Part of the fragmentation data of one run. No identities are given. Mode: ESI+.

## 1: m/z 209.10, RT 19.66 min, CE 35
mz,intensity
192.07,100
191.32,16

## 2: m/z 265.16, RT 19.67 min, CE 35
mz,intensity
209.11,100
208.08,74
247.20,3

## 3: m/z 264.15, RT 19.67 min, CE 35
mz,intensity
208.09,100
246.17,6
222.24,5

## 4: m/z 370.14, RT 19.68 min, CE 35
mz,intensity
319.13,100
337.06,50
318.10,34
336.00,27
327.23,21
301.15,11
259.08,10
125.14,10
212.12,8
129.00,8
213.16,8
354.22,7
328.23,7
300.26,6
355.11,6
326.32,5
147.09,4
353.21,4

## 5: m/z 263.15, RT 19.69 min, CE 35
mz,intensity
207.06,100
245.17,18
249.32,6
202.29,5
217.29,4
235.15,4
246.07,4
248.26,4
242.28,3
143.12,3
146.98,3

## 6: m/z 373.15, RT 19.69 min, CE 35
mz,intensity
320.18,100
319.09,43
338.01,42
328.20,33
336.98,26
302.26,14
125.06,11
355.10,10
329.18,10
213.11,10
327.14,9
301.21,6
129.12,5
139.16,4
354.22,4
257.21,3

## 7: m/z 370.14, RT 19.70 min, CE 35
mz,intensity
318.06,100
319.15,98
320.20,66
336.04,54
337.01,53
338.02,33
327.20,24
328.21,24
259.11,19
124.95,19
129.08,14
147.04,14
353.25,14
300.13,14
213.16,14
354.19,12
212.25,11
301.13,11

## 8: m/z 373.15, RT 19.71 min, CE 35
mz,intensity
320.22,100
337.97,47
319.14,44
328.14,36
337.00,25
302.20,13
329.28,12
125.13,11
327.17,10
355.21,10
213.18,9
336.24,5
195.10,4
212.23,4
354.24,4
301.22,4
214.16,4
129.04,4

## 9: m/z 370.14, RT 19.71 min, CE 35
mz,intensity
317.22,100
334.98,52
316.38,22
334.25,16
299.12,13
325.26,9
352.20,9
125.11,8
124.06,8
211.14,7
202.26,7
333.27,6
351.20,6
212.20,5
361.05,5
203.24,4
353.28,4
210.15,4

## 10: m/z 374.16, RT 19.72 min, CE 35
mz,intensity
331.25,100
323.11,73
341.03,35
332.27,28
322.39,27
340.16,21
330.37,20
305.21,12
130.01,12
358.19,8
359.04,7
217.16,6
216.29,6
321.63,5
313.27,5
129.09,5
273.21,4
367.25,4

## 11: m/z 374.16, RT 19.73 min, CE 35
mz,intensity
330.16,100
322.18,75
340.07,35
321.18,32
331.27,29
329.16,28
339.14,23
357.19,13
304.12,12
130.11,8
217.21,6
356.30,6
129.12,5
358.16,5
216.16,5
312.23,5
303.19,5
286.23,4

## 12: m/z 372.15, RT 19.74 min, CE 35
mz,intensity
319.11,100
318.19,95
335.97,63
337.03,55
320.14,54
338.14,30
125.05,27
327.25,27
259.23,26
328.26,26
213.17,19
317.38,19
354.21,17
129.07,17
147.11,16
353.13,16
300.15,14
301.19,13

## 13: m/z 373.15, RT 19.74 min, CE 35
mz,intensity
320.12,100
338.05,48
319.12,48
328.26,38
337.02,28
327.29,16
124.97,14
302.11,13
329.17,12
355.32,10
213.15,10
354.41,7
214.18,4
151.19,4
129.06,4
301.08,4
363.75,4
139.22,4

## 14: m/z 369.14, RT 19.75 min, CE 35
mz,intensity
317.12,100
335.09,58
316.47,20
299.22,14
325.26,14
334.15,14
352.27,13
212.07,7
351.40,7
125.01,7
360.97,7
202.24,6
124.05,6
211.18,6
203.15,5
338.47,5
326.31,5
272.09,4

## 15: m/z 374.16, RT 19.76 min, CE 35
mz,intensity
331.18,100
323.23,67
341.12,35
332.21,27
322.25,26
330.14,19
340.27,19
195.12,16
358.30,12
305.20,12
130.13,8
313.20,7
357.49,6
359.09,6
177.07,6
217.23,5
367.01,5
129.00,5

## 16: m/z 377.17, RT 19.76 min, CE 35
mz,intensity
332.18,100
324.20,51
342.03,34
323.24,27
333.22,26
359.23,24
195.05,21
331.19,20
341.06,18
360.18,10
306.12,9
177.13,9
129.96,8
358.25,8
196.12,7
208.18,5
170.11,5
305.19,5

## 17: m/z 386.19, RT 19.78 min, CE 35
mz,intensity
203.15,100
204.15,90
371.11,82
185.15,44
186.14,41
202.15,36
205.18,30
184.10,14
187.20,12
221.17,11
353.10,10
220.10,10
352.15,6
369.35,5
219.05,5
372.13,3

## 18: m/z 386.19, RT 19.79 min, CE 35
mz,intensity
203.14,100
202.19,80
185.14,48
204.13,47
184.09,32
186.15,23
201.20,14
369.27,13
219.33,11
220.16,10
218.58,8
205.11,8
352.06,7
351.24,7
368.29,7
221.03,6
183.14,4
341.20,3

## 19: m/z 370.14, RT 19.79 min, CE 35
mz,intensity
319.18,100
133.04,60
327.23,40
336.48,39
177.14,38
337.17,34
354.16,33
259.10,31
353.20,21
283.20,20
363.19,18
318.22,17
220.99,16
328.30,14
240.73,12
129.07,11
265.14,11
146.97,11

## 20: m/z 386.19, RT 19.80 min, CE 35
mz,intensity
202.06,100
203.08,73
184.13,45
201.08,40
185.07,33
183.18,22
204.10,21
368.23,20
218.08,14
219.00,13
186.15,12
220.15,11
351.12,9
200.36,7
367.21,7
350.21,7
130.01,6
369.19,5

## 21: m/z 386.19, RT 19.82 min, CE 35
mz,intensity
371.18,100
203.14,48
204.16,41
185.15,21
186.09,18
205.22,10
202.15,8
220.20,7
187.21,4
353.04,4
184.17,4
369.42,4
221.09,3

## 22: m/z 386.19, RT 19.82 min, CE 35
mz,intensity
203.09,100
202.07,65
185.15,46
204.14,45
184.14,29
186.18,22
369.25,16
219.17,14
220.17,10
352.05,10
370.12,9
221.18,6
205.10,6
201.09,5
368.26,5
183.34,5
351.00,4
378.11,4

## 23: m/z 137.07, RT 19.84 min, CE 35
mz,intensity
90.08,100
120.05,6
118.93,5
95.09,5
81.11,4
91.04,4
109.05,3

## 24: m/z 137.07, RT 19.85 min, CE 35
mz,intensity
90.02,100
120.03,7
95.11,7
118.94,5
81.01,4
90.97,4

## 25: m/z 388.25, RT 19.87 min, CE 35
mz,intensity
371.22,100
204.10,24
370.48,20
203.15,19
185.16,12
186.17,9
205.12,8
342.18,6
353.04,5
379.01,5
221.13,4
352.16,4

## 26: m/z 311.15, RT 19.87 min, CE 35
mz,intensity
295.09,100
146.15,54
145.10,43
168.00,22
147.08,20
296.25,18
169.06,17
277.21,17
189.18,17
215.15,14
150.03,12
190.13,12
167.05,12
259.13,10
151.04,10
132.03,8
304.00,7
216.23,6

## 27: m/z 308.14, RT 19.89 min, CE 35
mz,intensity
290.17,100
140.09,81
288.98,38
168.08,31
291.24,28
141.06,26
169.05,21
184.11,16
177.10,15
150.09,15
114.11,14
142.16,13
271.99,11
167.15,10
151.06,10
271.06,9
210.23,9
247.22,9

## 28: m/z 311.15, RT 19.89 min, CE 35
mz,intensity
295.01,100
146.11,58
145.15,47
168.05,20
147.16,18
189.17,16
277.21,16
296.19,14
190.22,14
169.13,13
150.05,12
167.19,11
267.16,9
215.22,9
151.09,8
132.03,6
285.20,6
304.17,5

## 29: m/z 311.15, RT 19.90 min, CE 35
mz,intensity
293.99,100
144.06,56
145.07,49
146.21,38
168.00,23
276.05,22
169.06,21
295.21,16
284.13,14
167.00,13
150.02,13
189.11,12
188.11,12
258.08,11
267.16,11
149.01,9
151.00,8
303.54,8

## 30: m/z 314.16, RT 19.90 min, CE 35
mz,intensity
296.09,100
146.07,72
147.06,55
169.00,32
167.97,32
297.27,32
277.99,23
190.19,21
150.07,17
151.08,14
270.97,13
216.17,12
305.07,11
131.96,9
133.10,8
191.24,8
269.22,7
286.08,6

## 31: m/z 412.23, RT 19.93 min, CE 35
mz,intensity
227.12,100
394.75,22
228.22,12
367.29,11
366.29,8
394.08,7
349.25,6
209.24,4
393.42,4

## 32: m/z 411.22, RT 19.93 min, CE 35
mz,intensity
227.12,100
393.63,33
366.29,20
348.18,7
228.18,7
392.65,5
401.89,5
365.18,4
367.25,4
209.22,4

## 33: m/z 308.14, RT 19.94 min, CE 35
mz,intensity
290.09,100
291.10,80
140.07,62
169.15,35
141.08,25
272.04,18
187.14,15
151.11,14
168.21,12
184.15,11
142.11,10
210.32,8
298.90,7
262.21,7
245.18,7
133.05,7
266.24,6
279.20,5

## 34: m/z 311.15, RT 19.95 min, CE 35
mz,intensity
295.08,100
146.13,43
145.10,33
296.16,28
277.12,22
147.04,21
168.01,19
168.99,17
215.23,14
304.07,13
189.14,12
150.18,11
267.12,11
259.21,9
151.14,9
270.46,9
271.35,8
300.84,7

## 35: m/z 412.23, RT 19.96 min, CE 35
mz,intensity
227.12,100
367.22,22
394.75,16
366.25,16
394.08,11
228.18,9
209.15,5
393.31,4

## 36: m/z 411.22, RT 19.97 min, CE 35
mz,intensity
227.11,100
366.32,36
393.38,21
365.35,13
393.99,9
228.18,7
367.30,6
209.26,5
392.41,5

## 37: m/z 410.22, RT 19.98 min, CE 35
mz,intensity
365.28,100
227.13,79
392.24,38
366.29,25
393.00,20
378.21,10
347.23,9
233.29,9
364.35,8
401.17,8
321.25,4
322.40,4
191.20,3
209.22,3
269.23,3
361.32,3
249.27,3

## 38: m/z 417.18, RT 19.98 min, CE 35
mz,intensity
249.15,100
371.20,65
399.24,53
293.26,19
372.17,14
398.42,14
250.30,11
407.56,10
385.21,9
276.23,9
357.45,8
373.37,7
254.10,7
355.20,6
275.23,6
274.39,6
386.39,5
384.24,5

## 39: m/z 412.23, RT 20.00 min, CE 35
mz,intensity
227.15,100
367.29,42
394.95,21
366.37,15
394.20,15
228.14,12
393.30,7
368.27,4
209.13,4

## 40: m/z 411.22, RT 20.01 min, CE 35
mz,intensity
227.18,100
366.30,84
393.17,41
393.91,20
367.34,15
401.91,7
228.16,6
209.14,6
203.09,6
348.16,4
365.16,4
234.09,4
322.38,3
249.23,3
279.00,3
305.41,3

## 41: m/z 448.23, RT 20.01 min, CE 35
mz,intensity
432.34,100
319.07,47
433.08,38
320.04,33
317.93,26
283.10,21
441.13,18
282.01,17
405.21,16
414.12,12
169.12,12
298.27,12
284.18,10
299.10,9
396.21,8
265.11,8
321.06,7
387.54,7

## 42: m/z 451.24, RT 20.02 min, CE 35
mz,intensity
433.34,100
319.07,62
320.13,59
434.06,58
284.02,29
375.94,25
282.95,23
406.14,23
441.80,23
321.16,22
415.07,19
374.91,16
170.06,16
264.82,15
405.12,14
169.04,12
397.22,10
299.15,10

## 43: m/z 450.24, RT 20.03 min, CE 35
mz,intensity
432.09,100
319.05,82
431.12,82
318.13,55
433.18,42
283.01,42
320.07,40
282.07,38
413.24,31
317.33,28
284.04,25
414.11,25
430.39,19
281.26,19
395.33,19
255.13,19
404.33,17
256.09,16

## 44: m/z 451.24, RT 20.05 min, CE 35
mz,intensity
433.18,100
434.06,56
320.08,47
319.07,41
283.23,23
321.08,21
284.12,20
375.90,19
415.15,19
397.20,17
328.14,16
264.85,13
441.98,12
299.37,12
406.22,12
265.87,11
326.90,11
329.10,10

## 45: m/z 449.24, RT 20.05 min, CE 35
mz,intensity
431.29,100
317.99,27
432.15,23
395.25,17
325.34,17
318.97,17
316.94,15
320.14,14
280.96,14
413.16,14
282.00,13
373.04,13
404.44,11
373.91,8
377.25,8
298.44,8
440.80,8
169.06,8

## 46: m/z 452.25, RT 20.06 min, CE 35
mz,intensity
434.16,100
320.04,35
435.01,22
416.31,19
283.97,18
398.18,17
328.14,15
329.23,13
321.22,13
285.11,11
354.12,11
442.97,9
375.98,7
407.24,7
170.23,7
336.30,7
376.85,7
301.19,6

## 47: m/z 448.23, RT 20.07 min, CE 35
mz,intensity
431.38,100
432.35,97
413.11,49
430.63,49
318.25,41
319.10,39
395.07,33
255.07,31
282.91,31
159.15,30
396.18,30
414.19,29
320.06,25
256.08,25
317.31,25
433.26,24
325.16,24
327.22,22

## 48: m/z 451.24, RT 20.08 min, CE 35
mz,intensity
433.17,100
415.28,20
320.13,19
397.23,18
318.91,17
328.17,13
434.18,13
327.14,11
406.28,10
284.03,10
283.00,9
379.28,8
353.15,7
335.16,7
284.88,6
329.26,6
407.13,5
265.85,5

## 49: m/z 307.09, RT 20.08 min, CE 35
mz,intensity
289.04,100
261.20,19

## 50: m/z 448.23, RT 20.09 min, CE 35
mz,intensity
431.19,100
325.21,28
413.16,20
395.26,17
326.30,10
317.98,9
432.40,9
351.18,8
382.14,7
289.23,7
439.84,6
404.32,6
319.24,6
333.22,5
327.27,5
377.17,5
386.37,5
394.60,4

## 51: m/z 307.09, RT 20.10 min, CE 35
mz,intensity
290.08,100
262.12,19

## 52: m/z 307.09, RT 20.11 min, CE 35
mz,intensity
289.06,100
290.07,54
261.15,21
262.17,13
245.20,5
203.15,4
175.16,4

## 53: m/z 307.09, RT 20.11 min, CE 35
mz,intensity
290.08,100
262.16,21
289.21,16
261.30,4

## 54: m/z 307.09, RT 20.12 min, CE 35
mz,intensity
291.01,100
263.10,22

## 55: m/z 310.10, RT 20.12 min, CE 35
mz,intensity
292.04,100
264.20,20

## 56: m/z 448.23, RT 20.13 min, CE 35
mz,intensity
432.14,100
396.22,18
405.06,16
414.20,15
440.83,10
327.12,9
220.29,9
326.31,9
387.29,8
219.31,8
328.23,7
325.61,6
432.94,6
441.61,6
352.30,6
282.40,5
334.34,5
378.18,5

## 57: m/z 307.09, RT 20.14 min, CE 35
mz,intensity
289.07,100
290.11,52
261.07,25
262.12,15
175.14,5
245.15,4
203.07,4

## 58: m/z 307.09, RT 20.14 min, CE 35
mz,intensity
290.14,100
262.22,22
289.35,16
261.31,4

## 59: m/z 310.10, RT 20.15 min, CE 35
mz,intensity
292.06,100
264.18,21
175.23,3

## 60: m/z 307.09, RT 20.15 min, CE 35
mz,intensity
291.08,100
263.09,24

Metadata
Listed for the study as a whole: Medicago truncatula, blank sample
Mass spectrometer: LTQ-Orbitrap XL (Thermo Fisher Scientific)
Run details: tissue: shoot; organism: Medicago truncatula; cultivar: Jemalong A17; treatment: 13C-labeled
Project: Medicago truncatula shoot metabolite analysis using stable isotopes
